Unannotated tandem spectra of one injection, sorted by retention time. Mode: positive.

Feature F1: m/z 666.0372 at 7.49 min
peak_mz | abundance
:-: | :-:
89.0569 | 11
95.0835 | 6
133.0813 | 20
269.2389 | 92
270.2438 | 13
281.2417 | 9
307.2562 | 7
349.1674 | 6
393.2029 | 6
437.2196 | 7
481.2462 | 8
525.2729 | 10
569.2988 | 11
613.3205 | 11
663.3610 | 7
664.0276 | 41
664.3689 | 47
666.0364 | 100

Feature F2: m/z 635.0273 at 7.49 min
peak_mz | abundance
:-: | :-:
89.0574 | 16
133.0824 | 12
177.1084 | 11
233.0597 | 9
269.2392 | 100
270.2438 | 22
281.2370 | 10
349.1721 | 8
437.2188 | 8
481.2470 | 19
482.2486 | 6
523.2479 | 6
525.2692 | 11
569.3006 | 11
613.3266 | 9
616.9882 | 8
633.0044 | 7
633.3633 | 16

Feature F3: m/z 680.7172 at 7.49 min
peak_mz | abundance
:-: | :-:
89.0593 | 17
133.0827 | 20
269.2395 | 78
270.2410 | 8
281.2364 | 8
393.1938 | 9
525.2702 | 13
567.5988 | 8
569.2947 | 12
613.3270 | 16
657.3452 | 8
677.3913 | 13
677.8928 | 8
678.0165 | 8
678.3734 | 14
678.7024 | 44
679.0425 | 45
680.7131 | 100

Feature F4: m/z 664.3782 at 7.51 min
peak_mz | abundance
:-: | :-:
89.0578 | 19
133.0833 | 21
177.1042 | 13
269.2394 | 100
270.2422 | 27
271.2475 | 9
393.1937 | 8
394.1903 | 8
437.2158 | 9
481.2449 | 19
525.2664 | 20
552.9256 | 8
569.3001 | 17
570.3021 | 7
613.3127 | 11
662.3698 | 9
662.6931 | 8
664.3699 | 59

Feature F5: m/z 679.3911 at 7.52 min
peak_mz | abundance
:-: | :-:
89.0565 | 25
95.0845 | 10
123.1124 | 10
133.0818 | 35
177.1064 | 10
269.2382 | 100
270.2386 | 29
281.2394 | 10
437.2227 | 14
481.2469 | 16
525.2728 | 14
567.2733 | 14
569.2908 | 23
676.3787 | 17
676.8798 | 24
677.3909 | 20
677.8751 | 13
679.3811 | 82

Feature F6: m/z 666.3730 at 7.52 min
peak_mz | abundance
:-: | :-:
89.0584 | 12
133.0833 | 17
269.2385 | 70
270.2438 | 16
307.2582 | 6
437.2214 | 7
481.2428 | 7
525.2701 | 17
526.2731 | 6
552.6003 | 8
552.9321 | 6
649.3607 | 6
657.3513 | 7
663.3574 | 11
664.0303 | 42
664.3677 | 56
664.6978 | 23
666.3706 | 100

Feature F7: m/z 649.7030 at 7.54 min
peak_mz | abundance
:-: | :-:
89.0576 | 9
95.0825 | 7
133.0812 | 19
177.1073 | 10
233.0607 | 12
269.2390 | 100
270.2436 | 22
277.0885 | 6
349.1663 | 8
393.1923 | 6
437.2193 | 10
481.2504 | 13
525.2726 | 20
569.3015 | 17
613.3288 | 9
617.4287 | 6
647.3521 | 10
647.6960 | 8

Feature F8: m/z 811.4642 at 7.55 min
peak_mz | abundance
:-: | :-:
89.0582 | 7
133.0816 | 12
177.1067 | 5
269.2384 | 59
270.2426 | 11
271.2439 | 2
349.1686 | 3
437.2201 | 4
481.2470 | 3
525.2747 | 4
569.2958 | 3
807.5226 | 5
808.4505 | 22
808.5127 | 8
808.9530 | 34
809.4575 | 19
809.9623 | 10
811.4606 | 100

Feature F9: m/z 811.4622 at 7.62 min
peak_mz | abundance
:-: | :-:
87.0410 | 3
89.0566 | 8
133.0819 | 13
177.1072 | 5
269.2383 | 46
270.2404 | 9
307.2572 | 4
349.1743 | 3
375.1920 | 3
393.1941 | 3
437.2220 | 4
525.2687 | 4
807.9492 | 2
808.4554 | 40
808.9562 | 42
809.4590 | 22
809.9604 | 12
811.4620 | 100

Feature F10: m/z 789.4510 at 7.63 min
peak_mz | abundance
:-: | :-:
89.0580 | 10
133.0810 | 11
137.0544 | 2
177.1079 | 5
269.2386 | 63
270.2415 | 9
307.2554 | 5
309.2672 | 2
331.1614 | 3
437.2133 | 2
481.2435 | 3
525.2697 | 3
653.3211 | 2
786.4415 | 45
786.9407 | 39
787.4442 | 29
787.9494 | 10
789.4468 | 100

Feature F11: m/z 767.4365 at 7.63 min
peak_mz | abundance
:-: | :-:
87.0374 | 2
89.0570 | 6
133.0817 | 12
137.0518 | 3
177.1062 | 7
195.1158 | 2
269.2391 | 62
270.2395 | 9
307.2493 | 7
437.2137 | 3
481.2299 | 3
525.2740 | 4
613.3256 | 2
764.4271 | 50
764.9282 | 51
765.4316 | 27
765.9282 | 12
767.4329 | 100

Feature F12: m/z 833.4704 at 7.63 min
peak_mz | abundance
:-: | :-:
89.0570 | 9
133.0820 | 11
177.1056 | 8
269.2395 | 45
270.2423 | 9
305.1482 | 3
307.2523 | 7
349.1698 | 3
393.1932 | 4
437.2257 | 3
481.2422 | 3
525.2704 | 4
829.9472 | 3
830.4677 | 50
830.9674 | 63
831.4667 | 32
831.9695 | 12
833.4724 | 100

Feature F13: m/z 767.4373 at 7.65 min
peak_mz | abundance
:-: | :-:
89.0563 | 8
133.0802 | 14
177.1057 | 4
243.1165 | 3
261.1233 | 5
269.2374 | 42
270.2426 | 9
307.2519 | 9
331.1577 | 4
349.1694 | 4
437.2250 | 4
481.2498 | 7
763.9043 | 4
764.4286 | 53
764.9270 | 52
765.4327 | 36
765.9335 | 15
767.4364 | 100

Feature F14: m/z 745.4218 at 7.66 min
peak_mz | abundance
:-: | :-:
89.0586 | 8
133.0819 | 15
155.0667 | 6
177.1064 | 8
269.2398 | 68
270.2389 | 10
307.2530 | 7
349.1699 | 5
419.2034 | 6
481.2472 | 5
525.2718 | 5
742.4145 | 58
742.8558 | 6
742.9120 | 43
743.0685 | 5
743.4194 | 24
743.9183 | 18
745.4233 | 100

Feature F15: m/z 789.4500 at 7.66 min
peak_mz | abundance
:-: | :-:
89.0575 | 8
133.0808 | 16
177.1058 | 4
261.1240 | 3
269.2386 | 50
270.2416 | 9
307.2571 | 8
308.2544 | 5
393.1924 | 3
437.2228 | 5
785.9177 | 3
785.9646 | 3
786.4386 | 41
786.7634 | 6
786.8504 | 3
786.9417 | 58
787.4447 | 34
789.4497 | 100

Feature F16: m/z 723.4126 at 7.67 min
peak_mz | abundance
:-: | :-:
89.0569 | 8
133.0801 | 13
177.1107 | 5
269.2396 | 63
270.2401 | 8
307.2460 | 9
437.2225 | 9
481.2479 | 7
525.2758 | 9
569.2941 | 7
681.0274 | 5
719.9207 | 7
720.3405 | 8
720.4062 | 86
720.9066 | 57
721.4111 | 32
721.9091 | 14
723.4107 | 100

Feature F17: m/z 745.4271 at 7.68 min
peak_mz | abundance
:-: | :-:
89.0553 | 7
133.0812 | 18
177.1039 | 5
217.0986 | 5
269.2394 | 42
307.2532 | 9
437.2260 | 6
481.2422 | 6
525.2832 | 5
741.9266 | 7
742.4155 | 87
742.9134 | 68
743.4208 | 29
743.9149 | 21
745.4260 | 100

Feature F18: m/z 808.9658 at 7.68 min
peak_mz | abundance
:-: | :-:
87.0401 | 6
89.0575 | 13
133.0821 | 32
177.1086 | 8
269.2379 | 60
270.2431 | 10
305.1534 | 6
307.2542 | 21
308.2565 | 7
349.1709 | 11
437.2220 | 9
481.2458 | 6
569.2941 | 7
805.4538 | 17
805.9479 | 21
806.4513 | 20
807.4615 | 8
808.9586 | 100

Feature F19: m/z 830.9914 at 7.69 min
peak_mz | abundance
:-: | :-:
87.0420 | 12
89.0567 | 28
133.0818 | 41
177.1063 | 19
269.2390 | 100
270.2424 | 21
307.2546 | 86
308.2556 | 16
393.2010 | 11
437.2300 | 12
481.2449 | 19
525.2712 | 11
569.3013 | 14
827.4542 | 34
827.9572 | 26
828.4591 | 25
828.9596 | 17
829.4662 | 17

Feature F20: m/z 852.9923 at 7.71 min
peak_mz | abundance
:-: | :-:
89.0587 | 8
133.0817 | 22
175.0918 | 5
177.1048 | 5
269.2392 | 36
270.2400 | 14
307.2506 | 19
308.2543 | 9
309.2632 | 5
331.1604 | 7
375.1921 | 5
569.2996 | 6
849.4680 | 20
849.9687 | 17
850.4717 | 15
850.9785 | 8
851.4703 | 10
852.9821 | 100

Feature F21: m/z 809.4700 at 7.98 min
peak_mz | abundance
:-: | :-:
89.0591 | 7
133.0820 | 13
177.1104 | 5
265.2450 | 4
283.2507 | 6
309.2706 | 51
310.2729 | 10
393.2051 | 6
437.2244 | 3
481.2444 | 5
525.2747 | 4
526.2825 | 4
613.3279 | 3
806.4545 | 17
806.9616 | 27
807.4595 | 11
807.9587 | 5
809.4637 | 100

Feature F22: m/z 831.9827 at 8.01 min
peak_mz | abundance
:-: | :-:
89.0579 | 7
133.0819 | 10
265.2414 | 5
305.1490 | 3
309.2693 | 60
310.2733 | 13
331.1649 | 3
393.2010 | 4
437.2164 | 3
481.2487 | 4
525.2723 | 4
526.2772 | 5
828.4674 | 13
828.9724 | 16
829.4669 | 16
829.9701 | 9
830.4605 | 5
831.9786 | 100

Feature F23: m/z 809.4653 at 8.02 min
peak_mz | abundance
:-: | :-:
89.0585 | 8
111.0396 | 3
133.0798 | 8
177.1084 | 5
287.1402 | 4
309.2693 | 51
310.2729 | 7
349.1678 | 3
393.1970 | 3
437.2219 | 3
481.2427 | 5
525.2793 | 3
552.5144 | 3
806.4574 | 17
806.9629 | 24
807.4643 | 7
807.9622 | 3
809.4632 | 100

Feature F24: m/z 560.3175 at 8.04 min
peak_mz | abundance
:-: | :-:
269.2401 | 26
270.2432 | 5
481.2435 | 5
557.3193 | 9
558.3159 | 12
558.8159 | 5
560.3195 | 100

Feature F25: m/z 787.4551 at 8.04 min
peak_mz | abundance
:-: | :-:
87.0434 | 3
89.0552 | 4
133.0821 | 14
283.2570 | 5
291.2610 | 3
309.2695 | 32
310.2726 | 12
393.1975 | 3
784.4398 | 12
784.9473 | 17
785.4411 | 12
785.9382 | 7
787.4543 | 100

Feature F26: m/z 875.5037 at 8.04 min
peak_mz | abundance
:-: | :-:
89.0576 | 7
133.0832 | 12
177.1059 | 6
283.2572 | 5
305.1472 | 2
309.2701 | 59
310.2746 | 8
311.2732 | 2
437.2293 | 3
525.2769 | 3
569.3058 | 5
828.4382 | 2
831.9843 | 3
872.4950 | 21
873.0019 | 14
873.4240 | 2
873.5060 | 11
875.5047 | 100

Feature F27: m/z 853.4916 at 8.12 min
peak_mz | abundance
:-: | :-:
89.0597 | 9
133.0817 | 17
155.0665 | 4
177.1087 | 5
269.2433 | 5
309.2698 | 47
310.2750 | 11
393.2020 | 7
850.4614 | 10
850.5034 | 9
850.9843 | 18
851.5020 | 39
851.9712 | 5
853.4915 | 100

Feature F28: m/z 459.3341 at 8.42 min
peak_mz | abundance
:-: | :-:
109.0995 | 6
119.0828 | 5
149.0886 | 5
163.1077 | 9
165.0862 | 46
177.0854 | 8
191.0999 | 6
203.1004 | 6
205.1183 | 8
457.2546 | 10
457.3376 | 100

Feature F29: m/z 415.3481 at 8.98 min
peak_mz | abundance
:-: | :-:
123.0785 | 5
149.0920 | 12
151.0719 | 100
152.0764 | 13
165.0819 | 5
177.0865 | 9
191.1005 | 25
205.1181 | 6
413.2850 | 5

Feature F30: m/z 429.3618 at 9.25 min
peak_mz | abundance
:-: | :-:
81.0707 | 3
109.0989 | 2
137.0911 | 7
158.9622 | 8
165.0876 | 100
166.0906 | 13
205.1168 | 4
226.9501 | 3
427.2907 | 10

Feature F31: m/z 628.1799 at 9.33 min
peak_mz | abundance
:-: | :-:
167.0491 | 9
223.0582 | 56
224.0592 | 14
225.0394 | 21
266.9945 | 15
281.0439 | 19
282.0447 | 8
285.0043 | 32
299.0545 | 40
300.0573 | 8
341.0117 | 11
355.0616 | 100
356.0638 | 32
357.0605 | 25
359.0219 | 23
371.0919 | 31
372.0949 | 10
429.0782 | 13

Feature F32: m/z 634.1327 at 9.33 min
peak_mz | abundance
:-: | :-:
223.0600 | 15
224.0591 | 14
225.0390 | 8
226.0527 | 9
226.9497 | 5
283.0432 | 6
286.9997 | 5
299.0589 | 5
301.0518 | 8
302.0518 | 7
355.0604 | 9
356.0650 | 10
357.0594 | 26
358.0547 | 15
359.0604 | 4
374.0900 | 6
631.4021 | 4
634.1373 | 100

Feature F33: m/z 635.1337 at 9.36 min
peak_mz | abundance
:-: | :-:
283.0349 | 4
322.8666 | 5
357.0552 | 7
358.0635 | 6
460.8002 | 5
633.1347 | 100
635.1354 | 54

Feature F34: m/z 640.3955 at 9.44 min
peak_mz | abundance
:-: | :-:
87.0430 | 19
617.4021 | 9
640.3927 | 100

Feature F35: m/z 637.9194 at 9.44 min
peak_mz | abundance
:-: | :-:
81.0321 | 23
87.0435 | 100
203.1214 | 21
322.8614 | 25
617.3918 | 26
635.1372 | 46
636.1371 | 28

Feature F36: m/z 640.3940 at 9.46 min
peak_mz | abundance
:-: | :-:
87.0426 | 9
311.2931 | 6
420.7972 | 5
617.3950 | 9
617.8969 | 5
640.3952 | 100

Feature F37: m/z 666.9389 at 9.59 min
peak_mz | abundance
:-: | :-:
87.0436 | 100
117.0902 | 33
145.0834 | 26
646.4160 | 24
664.4201 | 20

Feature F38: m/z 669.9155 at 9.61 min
peak_mz | abundance
:-: | :-:
87.0434 | 18
133.0801 | 5
646.4171 | 6
646.9122 | 8
647.4195 | 5
669.9175 | 100

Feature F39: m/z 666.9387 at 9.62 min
peak_mz | abundance
:-: | :-:
87.0423 | 100
203.1215 | 31
646.4069 | 34
646.9257 | 38

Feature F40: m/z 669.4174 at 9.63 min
peak_mz | abundance
:-: | :-:
87.0423 | 7
646.4091 | 6
669.4170 | 100

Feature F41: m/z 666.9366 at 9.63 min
peak_mz | abundance
:-: | :-:
87.0427 | 100
646.9185 | 33

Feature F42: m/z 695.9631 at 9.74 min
peak_mz | abundance
:-: | :-:
87.0430 | 100
203.1255 | 15
261.1634 | 16
675.9383 | 31
676.4348 | 15

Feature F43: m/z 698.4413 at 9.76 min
peak_mz | abundance
:-: | :-:
87.0427 | 15
203.1245 | 3
675.4445 | 5
675.9397 | 4
698.4393 | 100

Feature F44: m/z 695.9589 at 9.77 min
peak_mz | abundance
:-: | :-:
87.0428 | 100
117.0890 | 16
145.0842 | 16
649.3940 | 16
675.4421 | 40
675.9374 | 25
676.4443 | 25
693.4487 | 16

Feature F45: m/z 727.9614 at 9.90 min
peak_mz | abundance
:-: | :-:
87.0443 | 19
203.1237 | 3
226.9476 | 3
704.4585 | 3
726.1328 | 4
727.9608 | 100

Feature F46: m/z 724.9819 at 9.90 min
peak_mz | abundance
:-: | :-:
87.0419 | 100
145.0825 | 18
203.1253 | 41
261.1639 | 22
417.2412 | 19
704.4523 | 22

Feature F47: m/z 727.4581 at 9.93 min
peak_mz | abundance
:-: | :-:
87.0431 | 16
88.0478 | 3
203.1251 | 3
399.2227 | 3
704.4584 | 6
704.9575 | 7
725.1385 | 4
727.4595 | 100

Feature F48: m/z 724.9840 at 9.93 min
peak_mz | abundance
:-: | :-:
87.0440 | 100
117.0903 | 11
203.1226 | 20
704.4557 | 14
704.9515 | 15

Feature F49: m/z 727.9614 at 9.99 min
peak_mz | abundance
:-: | :-:
87.0428 | 10
203.1238 | 6
646.9244 | 6
725.1339 | 9
725.4882 | 9
725.8163 | 7
727.9628 | 100

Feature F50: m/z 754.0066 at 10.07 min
peak_mz | abundance
:-: | :-:
87.0429 | 100
117.0897 | 22
203.1222 | 43
319.2018 | 19
733.9760 | 23
751.4785 | 19
752.4700 | 19

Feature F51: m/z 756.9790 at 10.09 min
peak_mz | abundance
:-: | :-:
87.0431 | 20
99.0794 | 4
145.0846 | 3
203.1258 | 10
261.1612 | 4
733.4814 | 5
733.9893 | 4
756.9835 | 100

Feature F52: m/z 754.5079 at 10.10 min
peak_mz | abundance
:-: | :-:
81.0330 | 12
87.0440 | 100
117.0896 | 18
203.1241 | 27
415.3082 | 20

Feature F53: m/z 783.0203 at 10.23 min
peak_mz | abundance
:-: | :-:
87.0420 | 100
117.0909 | 28
145.0844 | 18
203.1261 | 19
261.1638 | 24
359.2005 | 21

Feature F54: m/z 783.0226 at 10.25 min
peak_mz | abundance
:-: | :-:
87.0434 | 100
99.0839 | 19
117.0878 | 23
200.1174 | 26
203.1236 | 25
204.1303 | 15
229.1437 | 19
233.1717 | 17
319.2064 | 20
341.1971 | 15
762.5211 | 15

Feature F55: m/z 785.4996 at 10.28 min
peak_mz | abundance
:-: | :-:
87.0435 | 16
145.0843 | 3
319.2055 | 4
417.2332 | 2
475.2789 | 3
762.4976 | 3
782.1718 | 3
782.8545 | 3
783.0295 | 3
783.1823 | 7
783.5255 | 2
785.5028 | 100

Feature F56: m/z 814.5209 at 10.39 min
peak_mz | abundance
:-: | :-:
87.0437 | 11
117.0891 | 3
145.0829 | 4
200.1219 | 5
203.1246 | 6
258.1588 | 3
261.1663 | 3
362.8219 | 3
591.3591 | 4
812.0329 | 5
814.5223 | 100

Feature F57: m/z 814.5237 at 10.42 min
peak_mz | abundance
:-: | :-:
87.0431 | 17
117.0872 | 3
200.1166 | 5
203.1241 | 4
261.1660 | 6
341.1876 | 4
417.2380 | 4
791.5249 | 3
792.5234 | 3
812.0430 | 3
814.5234 | 100

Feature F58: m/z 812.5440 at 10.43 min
peak_mz | abundance
:-: | :-:
87.0437 | 100
157.1202 | 16
200.1178 | 17
203.1227 | 33
417.2387 | 23
812.5373 | 15

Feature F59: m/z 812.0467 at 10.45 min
peak_mz | abundance
:-: | :-:
87.0432 | 100
200.1268 | 24
203.1240 | 45
566.6640 | 19

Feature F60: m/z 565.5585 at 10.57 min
peak_mz | abundance
:-: | :-:
90.9768 | 12
158.9626 | 12
190.8999 | 4
226.9458 | 14
281.2881 | 15
282.2753 | 100
283.2758 | 17
299.3001 | 26
309.3189 | 15
310.3052 | 87
311.3115 | 20
327.3315 | 28
328.3330 | 5
562.3251 | 6
563.3209 | 5
563.3657 | 12
565.5529 | 11

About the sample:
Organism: Mus musculus
MS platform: maXis
Preparation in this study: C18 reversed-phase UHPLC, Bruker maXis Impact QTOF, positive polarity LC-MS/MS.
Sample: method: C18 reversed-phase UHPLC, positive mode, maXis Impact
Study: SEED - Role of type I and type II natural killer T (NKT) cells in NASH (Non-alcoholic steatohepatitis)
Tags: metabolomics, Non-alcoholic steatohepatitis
